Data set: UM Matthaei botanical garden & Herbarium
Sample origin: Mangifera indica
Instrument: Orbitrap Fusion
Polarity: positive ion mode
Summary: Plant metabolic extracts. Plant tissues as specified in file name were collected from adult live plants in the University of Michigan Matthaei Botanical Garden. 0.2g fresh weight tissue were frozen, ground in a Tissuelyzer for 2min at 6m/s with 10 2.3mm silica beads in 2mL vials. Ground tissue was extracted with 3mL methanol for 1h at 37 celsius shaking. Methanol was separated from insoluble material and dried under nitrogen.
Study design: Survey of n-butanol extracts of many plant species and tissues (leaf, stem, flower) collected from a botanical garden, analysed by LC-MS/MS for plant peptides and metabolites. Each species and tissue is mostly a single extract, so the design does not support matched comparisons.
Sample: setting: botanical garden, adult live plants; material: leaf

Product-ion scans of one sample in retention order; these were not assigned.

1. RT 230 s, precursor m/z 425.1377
425.1432|45
407.0871|33
389.0765|66
387.0705|6
371.0660|59
369.0607|12
359.0659|45
358.0633|3
357.0601|7
353.0555|28
351.0493|7
343.0723|6
341.0554|28
340.0535|3
339.0494|7
329.0553|99
328.0533|14
327.0495|26
315.0750|8
313.0694|3
305.0552|100
304.0532|30
303.0499|37
301.0605|7
301.0254|3
299.0525|3
287.0446|8
286.0416|2
285.0389|5
275.0446|93
274.0425|36
273.0392|47
263.0442|4
262.0425|2
261.0387|3
85.0282|2

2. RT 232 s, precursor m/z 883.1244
763.0812|37
673.0533|6
661.0510|7
643.0373|80
625.0302|6
479.0501|63
461.0374|27
443.0279|9
431.5174|5
425.0172|10
419.0268|30
407.0290|29
401.0171|17
395.0283|14
392.3424|5
389.0169|35
377.0173|100
359.0076|41
355.8062|6
340.9997|6
148.0907|4

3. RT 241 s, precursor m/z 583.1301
565.0985|17
489.0624|5
487.0810|7
469.0790|5
463.0666|10
453.0656|4
431.0937|18
413.0841|40
395.0730|19
373.0935|6
355.0803|16
341.0635|5
337.0698|9
333.0349|4
325.0706|15
313.0714|26
312.0624|10
311.0543|14
293.0402|17
289.0709|8
287.0580|4
279.0505|6
271.0597|23
261.0395|15
259.0604|43
247.0594|11
243.0278|4
235.0600|4
231.0297|5
219.0284|7
195.0289|14
183.0290|9
165.0184|12
153.0179|4
143.0315|8
121.0286|100

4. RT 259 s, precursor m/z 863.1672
657.1332|2
621.1015|3
611.7673|2
597.1006|6
543.0947|7
489.0805|2
471.0710|3
447.0723|4
423.0782|2
417.0601|8
405.0805|7
387.0747|3
381.0601|3
369.0612|6
357.0600|2
351.0504|3
339.0510|6
331.0447|23
327.0504|10
315.0492|7
303.0500|5
289.0705|5
287.0553|4
285.0397|6
273.0397|6
271.0601|62
247.0600|12
229.0502|2
211.2539|2
179.0332|14
163.0388|3
153.0183|100
127.0389|3
95.8634|1
78.9157|1
67.9899|1

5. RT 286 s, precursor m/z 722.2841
567.5959|2
408.0559|2
358.2220|2
339.3712|2
338.0301|2
337.9934|3
312.0909|2
223.0427|9
211.0964|31
209.0806|11
193.0861|7
181.0860|25
177.0548|3
167.0702|100
151.0750|4
149.0595|2
137.0596|4
134.0746|2
67.0644|1
66.0259|1
51.9280|1

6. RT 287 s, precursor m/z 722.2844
654.0421|4
467.7788|4
314.9462|5
223.0434|8
211.0963|43
209.0812|11
193.0848|6
181.0860|31
167.0703|100
151.0753|7
122.9166|4

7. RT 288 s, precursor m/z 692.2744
435.7615|2
383.7798|1
381.1939|1
338.0525|3
338.0164|2
329.1430|2
274.8960|1
211.0964|29
209.0800|8
193.0860|7
193.0320|7
181.0861|16
179.0705|2
167.0703|100
151.0752|5
149.0590|2
137.0600|3
80.9873|2
69.8780|1

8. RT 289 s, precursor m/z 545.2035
545.1998|60
485.1423|100
467.1310|21
449.1195|4
445.7012|4
431.0951|35
413.0864|5
395.1105|8
365.0991|7
65.0218|3
51.0477|3

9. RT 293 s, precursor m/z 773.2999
773.2984|100
747.1757|5
576.2177|31
471.1637|5
423.8420|5
383.1458|5
379.1343|26
365.1178|6
354.8312|4
87.0472|5

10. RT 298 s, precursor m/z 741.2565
741.2665|22
514.0143|7
393.1111|46
353.0669|7
349.1232|82
307.1128|42
267.1206|100
208.0489|6
104.9926|38
82.8723|5
67.0689|6

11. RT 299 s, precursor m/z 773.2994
773.2983|100
638.6152|4
577.2184|5
576.2181|30
379.1363|19
365.1206|9
215.8595|4
92.0020|3
68.9639|3

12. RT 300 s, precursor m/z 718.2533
474.1194|7
387.1450|32
338.0807|13
329.1383|7
263.0901|12
223.0429|12
209.0810|60
191.0701|100
181.0856|12
181.0496|14
177.0545|18
167.0701|10
159.8509|5
151.0388|38
150.0953|6
149.0594|8
137.0598|10
100.9695|6
73.0271|7
63.0467|6

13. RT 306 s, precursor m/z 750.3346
674.3555|3
451.1225|2
331.1536|14
211.0967|33
193.0872|8
167.0702|100
94.1213|2

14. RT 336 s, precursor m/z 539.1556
401.0989|4
355.0816|4
338.1900|3
338.1223|8
338.0841|4
315.6958|3
313.0680|4
293.1015|8
271.0599|63
248.0428|3
247.0607|6
195.0288|11
153.0189|3
131.0492|100
121.0288|10
82.8682|3
73.0664|3
52.0658|2

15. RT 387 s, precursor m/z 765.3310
627.2050|10
597.1927|7
595.1825|24
577.1683|8
565.1629|7
475.1553|15
457.1453|7
433.1121|7
415.1003|6
325.0747|6
313.0690|5
291.0512|5
195.0982|31
195.0027|35
165.0882|71
153.0887|12
151.0727|100
139.0724|11
138.9786|6
121.0286|7

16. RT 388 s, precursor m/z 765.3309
747.1562|8
627.1990|8
595.1779|34
593.4518|9
577.1663|16
475.1561|22
421.1286|10
415.1001|12
223.1963|8
195.0994|24
195.0298|7
195.0030|48
165.0884|60
164.0795|7
153.0884|11
151.0727|100
139.0735|8
80.0787|6

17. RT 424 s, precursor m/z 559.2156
485.1416|100
467.1320|23
449.1202|4
395.1111|10
369.7469|3
365.0999|8
357.9065|4
338.0453|4
204.9041|3
175.1343|4
117.0914|9
102.0828|3
101.0260|3
82.8663|3
59.0499|16

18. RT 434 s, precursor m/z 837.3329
819.3204|10
801.3155|10
791.1828|2
783.2997|8
745.8208|2
611.4661|3
576.5068|7
574.4908|3
382.0581|2
369.0602|40
352.2337|2
351.0505|4
338.2743|4
337.2721|5
336.2601|4
335.2568|4
333.6646|2
327.0496|46
314.2761|9
313.2734|10
303.0499|100
299.0558|3
285.0387|11
273.0405|11
265.1808|13
261.0399|3
173.0965|2
139.1471|1
135.0799|7
120.0249|1

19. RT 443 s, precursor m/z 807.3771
627.2048|11
597.1943|20
595.1781|34
577.1678|8
565.1664|4
477.1455|3
475.1584|20
463.1386|4
457.1466|6
447.1321|3
445.1068|9
433.1138|9
421.1270|3
415.1014|7
403.1003|3
385.0909|3
367.0799|5
314.2776|5
313.2721|6
313.0705|4
307.2267|4
283.1148|4
273.0387|3
271.0602|4
241.1406|10
233.1897|3
195.0989|17
185.0767|3
184.0737|13
167.1045|6
165.0883|80
163.0723|3
153.0883|15
151.0727|100
139.0725|7
121.0286|7

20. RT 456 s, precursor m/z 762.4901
621.4724|45
589.4464|77
573.4852|9
500.3935|3
498.3790|3
351.2160|5
337.2378|2
320.2212|6
313.2739|4
295.1903|21
282.2794|3
277.1798|100
249.1849|14
241.1593|2
236.1486|2
231.1742|9
221.1906|2
203.1800|5
193.1222|2
186.0777|7
185.0768|10
184.0734|43
165.0891|3
151.0724|4
149.0964|2
137.0598|17
135.1170|2
123.1170|2
111.0446|3
109.1015|3
97.1017|2
95.0860|3
83.0862|2
81.0706|3
71.0864|2
57.0707|2

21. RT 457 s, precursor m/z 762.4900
730.4669|2
621.4726|49
589.4459|79
573.4846|7
498.3784|4
480.3680|2
351.2166|6
320.2213|8
313.2736|5
295.1902|24
282.2776|2
277.1798|100
249.1847|16
241.1597|2
236.1488|2
231.1745|10
203.1796|4
193.1228|3
186.0777|6
185.0766|9
184.0732|42
161.0966|2
151.0745|1
149.1322|1
147.1168|2
137.1326|2
137.0597|18
135.1169|2
111.0446|4
109.1017|3
95.0862|3
85.1019|2
83.0861|2
81.0705|3
71.0864|2
57.0707|2

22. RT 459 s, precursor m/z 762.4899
730.4633|3
621.4725|46
589.4458|74
573.4894|7
500.3943|2
498.3776|5
351.2160|5
320.2212|6
313.2733|3
295.1902|20
282.2792|2
277.1798|100
249.1850|15
241.1583|2
236.1490|1
231.1744|11
221.1905|2
213.1637|2
203.1795|5
186.0779|7
185.0770|10
184.0734|48
163.1119|2
161.0964|1
137.1320|1
137.0598|18
135.1169|2
121.1014|2
111.0442|4
109.1015|2
95.0858|3
85.1017|2
83.0862|2
81.0704|2
71.0863|2
57.0706|3

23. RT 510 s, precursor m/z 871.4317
736.5746|5
652.9362|6
633.2033|28
615.1917|23
611.2177|47
593.2791|27
592.2699|13
533.2542|17
499.2321|7
407.1877|20
372.9890|58
354.9793|26
336.9673|16
335.2574|43
333.1510|100
313.2730|71
298.9512|23
273.0055|6
262.9317|12
259.9024|5
198.9694|11
138.1762|6
83.8765|4
